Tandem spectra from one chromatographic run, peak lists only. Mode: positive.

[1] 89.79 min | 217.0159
ion at 129.0402, 35 / ion at 143.0760, 67 / ion at 147.1351, 94 / ion at 148.8935, 39 /
ion at 155.0995, 142 / ion at 156.1229, 52 / ion at 157.1657, 307 / ion at 158.0651, 999 /
ion at 159.0719, 71 / ion at 160.0909, 83 / ion at 173.1303, 326 / ion at 175.1570, 138 /
ion at 175.9769, 97 / ion at 181.1097, 101 / ion at 199.1019, 419 / ion at 200.2045, 135

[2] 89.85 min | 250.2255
ion at 98.0939, 64 / ion at 138.0721, 999 / ion at 139.1843, 42 / ion at 140.1838, 173 /
ion at 153.1142, 202 / ion at 178.1283, 504 / ion at 179.0567, 316 / ion at 190.1661, 400 /
ion at 193.0882, 551 / ion at 204.1626, 31 / ion at 207.2232, 44 / ion at 208.1897, 31 /
ion at 232.1408, 161 / ion at 233.1801, 172

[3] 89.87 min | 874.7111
ion at 183.9670, 300 / ion at 184.9900, 68 / ion at 551.5997, 73 / ion at 553.6044, 44 /
ion at 574.7809, 30 / ion at 575.6160, 719 / ion at 577.5276, 663 / ion at 578.3260, 46 /
ion at 600.5947, 53 / ion at 601.5059, 999 / ion at 602.2209, 58 / ion at 603.5310, 114 /
ion at 728.5641, 78 / ion at 733.5941, 43 / ion at 787.7448, 31 / ion at 814.9298, 48 /
ion at 815.7446, 45 / ion at 816.7595, 36 / ion at 839.7756, 87 / ion at 856.8645, 87 /
ion at 857.8485, 748

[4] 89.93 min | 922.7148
ion at 311.2814, 45 / ion at 313.3161, 57 / ion at 575.4943, 169 / ion at 576.6866, 56 /
ion at 577.5599, 698 / ion at 601.5671, 140 / ion at 623.6516, 104 / ion at 625.6934, 95 /
ion at 649.6072, 238 / ion at 837.6807, 999 / ion at 838.6218, 36 / ion at 862.7844, 36 /
ion at 863.6689, 64 / ion at 864.7590, 38 / ion at 887.8495, 48 / ion at 904.8597, 126 /
ion at 905.8063, 669

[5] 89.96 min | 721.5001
ion at 183.9679, 999 / ion at 184.9725, 166 / ion at 186.0075, 82 / ion at 195.0775, 87 /
ion at 385.1287, 80 / ion at 437.3297, 78 / ion at 461.2989, 85 / ion at 493.5648, 66 /
ion at 497.4276, 134 / ion at 509.4420, 105 / ion at 515.3700, 91 / ion at 533.3073, 83 /
ion at 537.4659, 256 / ion at 551.4050, 105 / ion at 559.4740, 72 / ion at 565.5304, 102 /
ion at 573.5814, 95 / ion at 575.6869, 103 / ion at 578.4365, 72 / ion at 580.6535, 67 /
ion at 591.3687, 85 / ion at 597.5656, 317 / ion at 615.5172, 77 / ion at 622.3160, 67 /
ion at 623.5605, 191 / ion at 628.4785, 70 / ion at 633.4769, 220 / ion at 647.6359, 99 /
ion at 661.5619, 335 / ion at 663.6035, 92 / ion at 664.5349, 148 / ion at 665.4736, 103 /
ion at 666.7272, 67 / ion at 680.8181, 68 / ion at 685.6218, 107 / ion at 703.6287, 722

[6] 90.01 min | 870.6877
ion at 183.9732, 999 / ion at 523.4422, 54 / ion at 549.3988, 33 / ion at 551.4196, 42 /
ion at 573.5188, 35 / ion at 575.6816, 35 / ion at 597.4948, 70 / ion at 608.4540, 33 /
ion at 625.4495, 35 / ion at 685.7070, 53 / ion at 785.6259, 66 / ion at 810.6936, 31 /
ion at 811.6609, 126 / ion at 812.6265, 41 / ion at 852.5613, 86 / ion at 853.7333, 216

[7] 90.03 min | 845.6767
ion at 183.9814, 999 / ion at 185.0073, 175 / ion at 522.3999, 35 / ion at 546.6011, 49 /
ion at 660.7679, 58 / ion at 786.5769, 60 / ion at 809.6572, 35 / ion at 827.6761, 204 /
ion at 828.7517, 95 / ion at 845.6816, 291

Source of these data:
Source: Mus musculus
Study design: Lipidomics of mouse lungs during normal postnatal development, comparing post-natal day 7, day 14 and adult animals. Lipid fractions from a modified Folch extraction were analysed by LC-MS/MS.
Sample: method: LC-MS/MS lipidomics, HSS T3 column, Velos Orbitrap, positive mode; material: lung; strain: C57BL/6J
Dataset: Lipidomics reveals dramatic lipid compositional changes in the maturing postnatal lung
Tags: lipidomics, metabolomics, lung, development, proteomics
